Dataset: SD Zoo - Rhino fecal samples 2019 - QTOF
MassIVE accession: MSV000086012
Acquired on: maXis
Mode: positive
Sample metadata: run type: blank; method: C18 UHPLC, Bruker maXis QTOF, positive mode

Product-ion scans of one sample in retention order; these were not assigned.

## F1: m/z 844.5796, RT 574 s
123.0434 2
137.0582 1
181.0808 1
186.1219 1
195.0998 2
209.0780 1
211.0929 1
237.1114 2
251.1237 2
281.1341 1
295.1490 1
323.1466 1
337.1663 1
381.1826 2
441.2126 1
815.5598 2
816.0641 1
844.5781 100

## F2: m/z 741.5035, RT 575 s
123.0421 7
137.0582 3
137.0944 4
181.0842 5
197.0812 6
215.1602 3
221.0801 4
237.1075 5
251.1204 4
311.1481 3
323.1502 3
329.1594 3
369.1895 4
385.1867 3
399.1989 3
739.3460 3
739.4172 3
741.5025 100

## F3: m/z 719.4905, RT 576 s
123.0417 1
157.1225 1
698.4712 1
716.8036 1
717.1411 1
717.4777 1
719.4898 100

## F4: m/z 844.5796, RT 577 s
123.0407 1
137.0606 1
157.0994 1
157.1196 1
193.0762 1
223.0958 1
233.1684 1
235.1341 1
237.1094 2
239.0943 1
239.1250 1
253.1012 1
255.1206 1
357.1472 1
497.2758 1
815.5609 1
844.5786 100

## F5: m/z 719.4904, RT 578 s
157.1223 1
181.0836 1
698.4627 1
698.9723 1
717.1355 1
717.4697 1
719.4894 100

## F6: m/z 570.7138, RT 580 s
123.0410 22
177.0909 6
181.0818 15
193.0849 14
195.0972 7
197.0746 11
209.0768 12
237.1084 16
253.1042 7
281.1459 6
293.1356 8
295.1497 6
309.1349 6
309.1636 6
311.1442 10
329.1626 8
339.1435 6
570.7181 100

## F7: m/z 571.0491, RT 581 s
123.0420 29
137.0553 14
179.0656 12
181.0818 17
184.8912 10
195.0989 14
197.0775 17
209.0795 7
235.1316 11
237.1084 28
239.1309 7
251.1224 19
267.1172 9
295.1496 16
323.1468 13
443.2409 7
569.3167 9
571.0476 100

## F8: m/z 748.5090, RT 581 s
123.0415 2
137.0578 2
157.1210 2
179.0692 1
181.0818 3
193.0833 1
197.0777 2
211.0924 3
237.1091 4
253.1374 1
293.1374 2
329.1568 2
385.1782 2
441.2034 1
719.4896 4
719.9912 2
745.5895 1
748.5071 100

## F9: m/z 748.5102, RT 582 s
123.0410 2
137.0582 1
181.0838 1
193.0861 1
209.0773 1
237.1058 1
251.1253 1
255.1190 1
295.1466 1
329.1582 1
369.1927 1
385.1736 1
393.2192 1
719.4923 1
719.9855 1
727.4947 1
727.9884 1
748.5088 100

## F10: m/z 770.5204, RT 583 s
123.0430 6
137.0568 4
195.0990 5
197.0779 2
209.0784 3
211.0919 4
237.1071 7
251.1260 3
253.1020 3
295.1482 4
325.1568 3
337.1651 2
381.1864 3
385.1801 3
397.1873 3
409.1804 4
767.4074 3
770.5195 100

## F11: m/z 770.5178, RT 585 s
123.0411 6
137.0552 4
177.0860 3
193.0808 3
195.0920 3
197.0759 4
237.1081 6
251.1244 3
255.1169 3
295.1529 4
325.1615 3
341.1558 3
381.1948 3
383.1700 3
385.1870 3
421.1814 3
483.2595 4
770.5189 100

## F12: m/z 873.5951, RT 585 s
121.0623 1
123.0406 2
137.0555 1
179.0661 2
195.0978 1
197.0735 1
209.0821 1
251.1235 1
269.1360 1
295.1496 2
423.1940 1
441.2046 1
475.2438 1
844.5687 2
845.0757 1
853.2292 1
871.5650 1
873.5951 100

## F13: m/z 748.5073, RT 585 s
123.0409 1
137.0577 1
157.1193 1
209.0777 1
255.1196 1
727.4776 1
746.1580 1
748.5070 100

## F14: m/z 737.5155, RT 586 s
81.0316 11
99.0810 20
123.0401 10
137.0580 10
157.1214 100
158.1244 11
195.0974 9
206.1399 9
209.0771 16
215.1641 19
237.1066 13
323.1465 9
353.2307 12
371.2376 18
411.2633 10
429.2787 22
469.3090 12
487.3199 16

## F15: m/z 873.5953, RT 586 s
123.0407 2
137.0554 1
175.1346 2
197.0777 1
211.0971 1
221.1155 1
237.1075 1
253.1035 1
255.1249 1
295.1480 1
312.1446 1
447.2846 1
505.3452 1
819.5570 1
844.5782 1
845.5846 1
853.2434 1
873.5948 100

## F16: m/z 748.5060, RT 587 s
157.1196 1
311.1443 1
727.4869 1
748.5069 100

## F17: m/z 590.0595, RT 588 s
123.0391 8
137.0564 9
138.0644 3
181.0817 4
195.0945 4
197.0768 8
237.1102 7
251.0853 4
255.1183 6
295.1552 4
311.1439 4
313.1511 4
587.3018 4
587.4751 5
587.5427 26
588.4957 4
588.5460 11
590.0593 100

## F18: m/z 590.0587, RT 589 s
123.0416 11
137.0564 4
165.0531 3
181.0819 3
193.0874 4
195.0993 3
197.0812 5
209.0755 5
211.0891 3
237.1065 6
255.1184 5
267.1178 5
271.1122 3
307.1500 3
587.4709 5
587.5399 18
588.5443 11
590.0596 100

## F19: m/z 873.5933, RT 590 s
117.0895 1
123.0413 2
157.1014 1
175.1331 1
197.0768 1
221.1159 1
233.1729 1
237.1068 1
311.1505 1
313.1972 1
853.2252 1
871.5741 1
871.6522 1
873.5928 100

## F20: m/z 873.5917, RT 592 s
99.0804 1
117.0905 1
123.0396 1
137.0550 1
175.1324 1
197.0774 1
209.0796 1
237.1038 1
311.1432 1
367.1672 1
389.2561 1
447.2795 1
679.4546 1
853.2283 1
871.5920 1
872.0778 1
873.5923 100

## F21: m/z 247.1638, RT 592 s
83.0606 5
107.0588 10
124.0855 100
125.0896 5
148.0856 28
149.0877 3
165.1118 8
189.1149 3
193.0768 4

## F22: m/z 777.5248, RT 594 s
123.0430 1
137.0555 1
157.1177 1
181.0822 1
195.0958 1
197.0786 1
209.0744 1
235.0984 1
237.1075 1
255.1153 1
271.1071 1
329.1542 1
355.0658 1
774.8402 2
775.1726 3
775.5085 2
775.8420 1
777.5247 100

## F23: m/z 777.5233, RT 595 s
123.0412 1
137.0562 1
181.0822 1
197.0786 1
237.1097 1
251.1182 1
774.8379 2
775.1777 2
775.5241 1
775.8442 1
777.5245 100

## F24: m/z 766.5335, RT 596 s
81.0305 12
99.0789 28
117.0881 12
123.0394 13
137.0549 14
157.1206 100
177.1176 21
181.0811 12
215.1611 16
237.1097 11
295.1515 19
313.1946 10
353.2248 15
367.1679 12
371.2322 19
411.2695 17
425.2030 11
429.2785 23

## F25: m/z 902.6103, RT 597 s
99.0814 1
117.0882 2
123.0416 3
175.1310 1
181.0799 1
197.0766 1
209.0743 1
237.1082 2
267.1181 1
311.1409 1
323.1422 1
341.1476 1
369.1433 1
621.4091 1
873.5908 1
874.0800 1
899.4952 1
902.6088 100

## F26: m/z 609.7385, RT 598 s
109.0623 3
123.0398 8
137.0562 3
179.0645 3
179.1029 3
181.0829 7
195.0946 3
209.0751 4
235.1266 3
237.1058 8
251.1213 5
293.1364 4
295.1438 4
307.1483 3
311.1408 5
323.1442 6
325.1530 4
609.7375 100

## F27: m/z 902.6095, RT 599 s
115.0756 1
117.0899 1
123.0412 1
175.1293 1
181.0821 1
211.0902 1
223.0922 1
237.1046 1
267.1171 1
295.1453 1
335.1871 1
345.1457 1
369.1869 1
385.1758 1
539.2595 1
873.5881 1
901.1041 1
902.6102 100

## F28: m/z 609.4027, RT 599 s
123.0404 4
137.0559 3
181.0807 4
195.0989 2
197.0777 3
209.0727 3
223.0897 2
235.1265 2
237.1057 6
251.1253 2
267.1157 2
271.1131 2
295.1477 3
307.1452 2
309.1671 2
323.1389 3
607.3007 4
609.4024 100

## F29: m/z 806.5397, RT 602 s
137.0556 3
195.0946 2
197.0732 2
209.0764 2
255.1154 2
267.1152 2
309.1220 2
311.1338 2
329.1537 2
369.1788 2
385.1755 3
387.1882 2
777.5261 2
778.0215 3
804.1942 3
804.5197 3
804.8638 3
806.5408 100

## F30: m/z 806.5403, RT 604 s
123.0402 3
157.1186 1
181.0791 1
197.0780 1
271.1080 1
295.1485 1
311.1390 1
325.1539 1
357.1425 1
367.1640 1
385.1789 1
415.1906 1
777.5327 1
778.0398 1
804.1790 1
804.5132 1
804.8521 2
806.5406 100
